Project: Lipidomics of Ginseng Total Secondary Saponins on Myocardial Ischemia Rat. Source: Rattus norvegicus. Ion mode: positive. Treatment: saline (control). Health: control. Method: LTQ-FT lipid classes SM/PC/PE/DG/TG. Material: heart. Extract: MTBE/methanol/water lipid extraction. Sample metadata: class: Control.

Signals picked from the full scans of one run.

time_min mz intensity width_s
18.67 566.427 3.0e3 26
18.69 927.662 2.9e3 17
18.69 895.714 1.8e3 9
18.71 794.601 3.7e3 14
18.71 878.818 3.0e3 23
18.76 816.583 2.1e3 8
18.78 903.821 2.2e3 20
18.88 898.784 2.9e3 18
18.90 815.490 2.3e3 14
18.92 718.537 2.5e3 28
18.93 792.548 1.3e3 5
18.95 849.773 2.5e3 28
19.00 846.753 1.4e3 14
19.02 899.789 2.1e3 14
19.04 425.215 4.3e3 51
19.09 922.880 2.9e3 11
19.09 903.820 1.7e3 16
19.16 927.661 2.2e3 12
19.16 810.601 1.9e3 30
19.20 803.543 2.6e3 54
19.20 849.773 2.1e3 27
19.23 816.581 1.5e3 10
19.27 403.233 4.2e3 19
19.27 591.240 2.5e3 5
19.36 425.214 4.5e3 15
19.36 830.551 2.4e3 15
19.36 905.679 2.0e3 16
19.38 566.427 2.9e3 16
19.39 895.715 1.6e3 11
19.43 962.911 5.0e3 11
19.43 927.660 1.8e3 26
19.45 794.601 2.5e3 21
19.45 413.266 2.2e3 23
19.47 988.925 2.5e3 12
19.48 963.914 3.8e3 12
19.48 816.582 2.7e3 23
19.48 815.492 1.9e3 16
19.57 936.895 5.2e3 12
19.57 813.658 3.9e3 8
19.57 901.804 3.7e3 5
19.57 830.550 3.0e3 20
19.62 718.537 2.3e3 23
19.64 792.551 2.0e3 9
19.67 425.214 3.6e3 19
19.71 815.491 1.7e3 11
19.75 591.241 2.9e3 10
19.75 905.679 2.7e3 18
19.80 902.820 1.2e3 6
19.83 697.540 1.4e3 7
19.85 901.805 2.5e3 18
19.99 877.805 2.9e3 38
20.01 850.787 3.0e3 38
20.01 902.818 1.9e3 14
20.03 413.266 2.0e3 24
20.05 803.543 2.7e3 16
20.05 463.318 1.5e3 5
20.07 898.785 1.7e3 9
20.08 927.661 1.7e3 14
20.10 816.583 1.4e3 4
20.12 591.240 2.4e3 11
20.12 442.192 1.6e3 16
20.17 566.427 2.7e3 21
20.23 703.500 2.8e3 23
20.23 697.540 1.9e3 18
20.39 403.232 3.5e3 18
20.39 588.409 3.2e3 31
20.39 875.788 2.1e3 17
20.41 877.805 2.4e3 20
20.46 876.802 3.5e3 19
20.49 819.517 1.7e3 15
20.53 463.318 2.1e3 9
20.58 413.266 2.3e3 53
20.60 794.602 1.6e3 9
20.76 810.625 2.0e3 14
20.78 830.552 1.9e3 26
20.84 876.802 2.6e3 6
20.92 703.500 1.9e3 18
20.94 403.233 3.4e3 21
20.94 810.625 2.1e3 11
20.94 810.599 1.2e3 10
20.96 429.240 4.9e3 20
21.00 696.537 3.4e3 60
21.01 877.804 1.8e3 11
21.23 905.681 1.4e3 6
21.30 703.499 1.7e3 14
21.39 413.266 2.3e3 9
21.39 905.681 1.6e3 4
21.48 819.517 2.2e3 17
21.51 591.240 2.8e3 82
21.55 809.621 3.6e3 54
21.55 718.537 1.4e3 8
21.64 403.233 3.0e3 36
21.68 566.427 2.5e3 15
21.71 718.470 2.2e3 53
21.73 830.552 1.7e3 21
21.75 442.192 1.3e3 5
21.89 876.802 1.7e3 11
21.91 804.546 1.8e3 16
21.93 566.427 2.7e3 5
21.93 815.490 2.4e3 20
